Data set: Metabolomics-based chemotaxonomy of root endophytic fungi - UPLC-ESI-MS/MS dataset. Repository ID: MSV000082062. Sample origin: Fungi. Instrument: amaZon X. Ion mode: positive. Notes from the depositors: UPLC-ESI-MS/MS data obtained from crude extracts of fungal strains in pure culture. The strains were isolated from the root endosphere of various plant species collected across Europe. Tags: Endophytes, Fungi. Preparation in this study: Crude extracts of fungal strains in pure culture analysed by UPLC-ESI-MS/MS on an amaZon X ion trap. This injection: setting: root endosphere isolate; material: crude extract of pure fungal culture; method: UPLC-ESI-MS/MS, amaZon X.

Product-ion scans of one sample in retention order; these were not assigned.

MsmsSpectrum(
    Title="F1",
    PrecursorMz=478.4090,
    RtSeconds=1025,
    ions=[(192.0119, 999), (354.0757, 935), (460.2306, 764), (217.9928, 502), (356.1011, 455), (336.0677, 421), (270.0031, 306), (247.9779, 288), (312.0720, 276), (338.1096, 254), (272.0172, 228), (247.0180, 227), (355.0667, 214), (286.0106, 192)]
)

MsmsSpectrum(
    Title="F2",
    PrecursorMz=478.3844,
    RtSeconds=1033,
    ions=[(191.9850, 999), (354.0623, 822), (460.1907, 468), (336.0524, 436), (356.0724, 425), (217.9640, 365), (248.0115, 317), (338.0715, 283), (270.0289, 250), (312.0244, 240), (246.9807, 218), (461.2071, 208), (243.9749, 192), (311.0391, 182)]
)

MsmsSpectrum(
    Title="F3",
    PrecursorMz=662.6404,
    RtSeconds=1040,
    ions=[(549.2351, 999), (336.1457, 911), (449.2122, 314), (550.2283, 230), (337.1459, 183), (218.0831, 100), (551.2272, 90), (354.1723, 84), (450.1869, 64), (236.0751, 38)]
)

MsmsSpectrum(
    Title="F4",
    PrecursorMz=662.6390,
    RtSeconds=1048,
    ions=[(549.2361, 999), (336.1473, 816), (449.2281, 300), (337.1417, 186), (550.2268, 177), (218.0853, 92), (354.1477, 92), (551.2242, 70), (450.2351, 56)]
)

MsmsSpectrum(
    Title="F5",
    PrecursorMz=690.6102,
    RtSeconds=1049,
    ions=[(563.2706, 999), (350.1345, 837), (577.2636, 533), (336.1489, 421), (463.2307, 288), (564.2556, 207), (351.1429, 196), (232.0831, 132), (578.2244, 120), (477.2177, 88), (337.1336, 81), (368.1575, 75), (464.2499, 68), (478.2852, 60)]
)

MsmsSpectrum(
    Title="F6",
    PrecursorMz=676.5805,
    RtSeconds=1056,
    ions=[(563.2551, 999), (336.1313, 953), (549.2394, 510), (350.1397, 448), (463.2603, 397), (564.2373, 217), (337.1231, 183), (449.2254, 131), (351.1286, 123), (218.0846, 115), (550.3392, 109), (232.1408, 104), (354.1667, 91), (464.1585, 60)]
)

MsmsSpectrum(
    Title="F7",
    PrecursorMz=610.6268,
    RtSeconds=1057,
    ions=[(355.0013, 999), (355.9953, 305), (268.9238, 181), (356.9975, 111), (284.9496, 86), (269.9149, 47), (270.8613, 32)]
)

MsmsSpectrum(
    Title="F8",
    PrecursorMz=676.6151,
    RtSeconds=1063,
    ions=[(336.1303, 999), (563.2570, 998), (549.2592, 526), (350.1691, 520), (463.2386, 271), (564.2389, 264), (449.2471, 193), (550.2237, 136), (351.1718, 109), (218.0961, 107), (337.1628, 102), (354.1617, 96), (232.0971, 84), (368.1977, 73)]
)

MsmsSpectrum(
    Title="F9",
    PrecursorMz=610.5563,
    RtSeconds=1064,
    ions=[(355.0134, 999), (356.0079, 316), (357.0015, 183), (268.9355, 147), (284.9181, 84), (270.9327, 58), (283.2584, 51), (414.9624, 45), (371.0064, 41), (408.2892, 39), (269.9402, 39)]
)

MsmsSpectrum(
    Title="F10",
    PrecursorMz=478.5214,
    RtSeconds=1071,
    ions=[(191.9930, 999), (354.1105, 918), (460.2447, 657), (356.0943, 537), (336.0391, 440), (218.0093, 429), (312.0151, 256), (355.0774, 231), (246.9737, 229), (247.9525, 228), (269.9771, 213), (260.0071, 202), (461.1861, 190), (298.0180, 168)]
)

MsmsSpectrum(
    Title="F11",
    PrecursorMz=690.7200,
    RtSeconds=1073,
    ions=[(563.2589, 999), (350.1450, 894), (549.4830, 661), (336.1310, 485), (577.2559, 418), (463.2869, 252), (550.4765, 241), (564.2760, 192), (232.0903, 175), (351.1818, 174), (688.3361, 95), (565.1986, 93), (477.3239, 89), (578.2903, 88)]
)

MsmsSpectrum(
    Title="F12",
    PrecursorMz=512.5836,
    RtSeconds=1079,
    ions=[(388.0054, 999), (376.0742, 975), (390.0132, 934), (350.0745, 717), (389.0008, 463), (378.0824, 322), (352.0373, 290), (392.0089, 240), (390.9890, 210), (351.0249, 157), (472.0065, 150), (377.0171, 115), (470.0376, 56), (362.0156, 52)]
)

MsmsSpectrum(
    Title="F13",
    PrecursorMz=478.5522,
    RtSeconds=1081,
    ions=[(354.0826, 999), (191.9612, 732), (460.1993, 531), (356.0522, 502), (336.0527, 366), (461.1601, 347), (312.0492, 327), (355.0225, 272), (232.0297, 231), (328.0394, 200), (218.0182, 195), (338.0093, 192), (457.8649, 167), (272.0817, 161)]
)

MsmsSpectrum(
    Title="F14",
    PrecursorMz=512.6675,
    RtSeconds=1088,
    ions=[(390.0241, 999), (376.0606, 887), (388.0246, 846), (350.0632, 815), (389.0094, 446), (378.0826, 319), (377.0892, 275), (391.0445, 255), (352.0436, 227), (392.0334, 223), (351.0727, 169), (494.1356, 141), (472.0829, 106), (405.8865, 89)]
)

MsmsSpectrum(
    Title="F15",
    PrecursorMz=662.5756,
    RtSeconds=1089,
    ions=[(336.1377, 999), (549.2610, 837), (380.3123, 563), (449.2247, 329), (551.2581, 317), (550.2209, 268), (337.1400, 259), (495.2257, 195), (607.3010, 194), (381.3260, 188), (513.1569, 155), (450.1169, 99), (512.1418, 97), (354.1283, 91)]
)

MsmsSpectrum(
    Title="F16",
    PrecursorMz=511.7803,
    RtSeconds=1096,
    ions=[(387.0262, 999), (388.0246, 342), (386.0333, 293), (372.0120, 231), (376.0495, 109), (492.1384, 100), (350.0837, 97), (388.9878, 92), (494.1160, 72), (298.8964, 63), (357.9836, 57), (389.9895, 57), (358.9851, 55), (402.0817, 51)]
)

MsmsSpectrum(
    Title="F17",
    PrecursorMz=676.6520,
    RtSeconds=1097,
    ions=[(563.2859, 999), (336.1259, 798), (350.1619, 695), (549.2341, 552), (463.2570, 510), (337.1730, 303), (449.2445, 285), (564.2883, 284), (630.6408, 234), (577.7108, 221), (666.8239, 209), (629.9281, 206), (668.4044, 180), (217.9950, 168)]
)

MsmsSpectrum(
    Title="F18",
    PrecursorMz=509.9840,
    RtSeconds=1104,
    ions=[(387.0215, 999), (386.0049, 279), (372.0283, 249), (388.0291, 194), (498.0171, 80), (494.1340, 77), (372.9651, 74), (298.9352, 64), (467.1129, 64), (492.1745, 64), (295.8953, 62), (408.2801, 61), (480.1478, 59), (466.0231, 55)]
)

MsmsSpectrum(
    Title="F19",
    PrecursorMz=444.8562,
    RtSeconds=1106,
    ions=[(345.8484, 999), (398.9782, 979), (399.2753, 628), (343.8554, 435), (365.3069, 431), (398.1984, 408), (367.8586, 399), (364.2739, 398), (364.8109, 375), (366.2490, 358), (400.0219, 352), (368.6853, 347), (365.8365, 338), (344.8833, 330)]
)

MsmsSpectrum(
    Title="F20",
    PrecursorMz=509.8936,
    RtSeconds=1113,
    ions=[(387.0426, 999), (372.0311, 354), (388.1255, 231), (385.9305, 190), (489.0518, 179), (480.0067, 159), (368.0361, 157), (437.1436, 132), (480.6993, 116), (360.0464, 110), (386.0994, 101), (446.7232, 86), (431.3949, 83), (465.9806, 78)]
)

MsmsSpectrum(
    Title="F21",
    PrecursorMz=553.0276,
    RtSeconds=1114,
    ions=[(361.8656, 999), (494.0768, 549), (508.0595, 426), (491.2329, 387), (493.6767, 328), (362.8588, 318), (490.6741, 300), (455.1690, 296), (299.0696, 263), (511.0617, 262), (521.9097, 257), (525.0227, 255), (527.2107, 253), (479.5161, 248)]
)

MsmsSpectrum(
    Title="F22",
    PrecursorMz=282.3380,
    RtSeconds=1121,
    ions=[(247.2118, 999), (265.1706, 827), (135.1096, 270), (163.0987, 209), (263.1008, 182), (177.0743, 161), (149.0165, 150), (245.1740, 130), (107.0955, 126), (248.1445, 124), (264.1488, 91), (209.0242, 86), (181.1351, 85), (151.1780, 82)]
)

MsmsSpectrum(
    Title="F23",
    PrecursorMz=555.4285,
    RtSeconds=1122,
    ions=[(527.9935, 999), (509.1620, 922), (526.0526, 862), (510.0670, 820), (362.8630, 804), (525.0380, 631), (515.7739, 596), (500.0845, 524), (536.2908, 480), (472.5254, 470), (505.6156, 461), (363.8340, 436), (547.5044, 436), (552.8159, 435)]
)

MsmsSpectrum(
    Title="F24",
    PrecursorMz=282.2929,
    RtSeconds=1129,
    ions=[(247.2445, 999), (265.2323, 967), (135.1312, 277), (149.1599, 147), (109.1019, 145), (263.2137, 144), (191.0920, 132), (150.0961, 119), (163.1156, 119), (162.0842, 114), (177.0799, 101), (248.1658, 95), (148.9998, 95), (171.1784, 93)]
)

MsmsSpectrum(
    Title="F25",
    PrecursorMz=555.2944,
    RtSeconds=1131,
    ions=[(510.0197, 999), (362.8474, 921), (345.8056, 673), (361.8456, 490), (527.9459, 475), (364.3605, 445), (369.8907, 442), (455.2321, 437), (475.1602, 432), (365.9268, 427), (365.1928, 418), (527.1544, 397), (536.6263, 390), (472.6567, 388)]
)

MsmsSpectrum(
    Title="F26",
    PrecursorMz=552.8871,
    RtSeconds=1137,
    ions=[(361.8664, 999), (534.2349, 332), (523.5879, 263), (492.8460, 252), (362.8053, 211), (525.0044, 197), (494.7763, 179), (507.7287, 164), (496.2585, 157), (522.5242, 144), (492.3622, 144), (522.9766, 143), (493.7265, 136), (491.3502, 127)]
)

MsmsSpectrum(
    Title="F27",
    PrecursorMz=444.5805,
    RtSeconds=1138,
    ions=[(345.8045, 999), (398.0173, 722), (399.0973, 548), (365.8641, 471), (310.1155, 440), (398.7264, 432), (365.0474, 398), (425.0807, 371), (398.2035, 343), (343.8449, 340), (368.2483, 336), (363.1626, 332), (419.7413, 318), (345.0117, 297)]
)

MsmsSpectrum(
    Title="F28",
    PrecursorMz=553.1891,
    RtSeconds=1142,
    ions=[(361.8260, 999), (522.5511, 262), (362.8962, 229), (534.2532, 210), (489.9512, 179), (493.2185, 175), (507.9623, 168), (523.0238, 167), (491.7471, 162), (529.0936, 157), (491.5035, 153), (494.0910, 147), (541.8350, 140), (398.1955, 135)]
)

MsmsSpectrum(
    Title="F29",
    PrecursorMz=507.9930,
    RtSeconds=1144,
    ions=[(452.3031, 999), (408.7720, 539), (402.0842, 472), (461.8966, 416), (167.1781, 370), (471.7090, 361), (498.4281, 343), (420.9591, 334), (450.2716, 290), (332.0526, 268), (178.0530, 256), (495.0851, 244), (488.9286, 234), (363.9281, 226)]
)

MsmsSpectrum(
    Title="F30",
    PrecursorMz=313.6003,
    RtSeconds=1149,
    ions=[(280.0330, 999), (109.1448, 916), (285.2407, 698), (123.0405, 682), (137.0768, 680), (131.1402, 623), (215.2406, 619), (138.1695, 559), (220.9654, 480), (172.0854, 437), (221.1144, 356), (199.0217, 353), (165.0843, 345), (163.0218, 335)]
)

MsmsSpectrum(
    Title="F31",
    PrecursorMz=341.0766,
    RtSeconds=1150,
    ions=[(285.1096, 999), (243.1474, 495), (252.9593, 440), (123.1556, 425), (306.2404, 413), (267.3341, 412), (329.1156, 374), (116.0529, 334), (111.0365, 324), (139.1623, 319), (268.2408, 311), (100.1096, 311), (299.8344, 311), (191.2094, 308)]
)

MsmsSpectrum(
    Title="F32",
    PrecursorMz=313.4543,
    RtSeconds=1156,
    ions=[(109.0966, 999), (221.2336, 718), (111.1020, 544), (123.1442, 465), (257.0765, 416), (125.0222, 400), (146.9907, 377), (256.9004, 358), (239.0915, 297), (268.1781, 291), (165.1985, 257), (178.9598, 194), (251.9903, 166), (244.2405, 162)]
)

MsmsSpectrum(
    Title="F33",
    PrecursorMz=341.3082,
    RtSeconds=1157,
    ions=[(285.2029, 999), (152.9931, 462), (245.1781, 318), (123.0175, 318), (177.1468, 296), (320.1899, 296), (328.3678, 289), (247.2591, 277), (112.1470, 274), (109.1141, 266), (125.1154, 265), (322.2847, 234), (327.9628, 202), (237.2092, 194)]
)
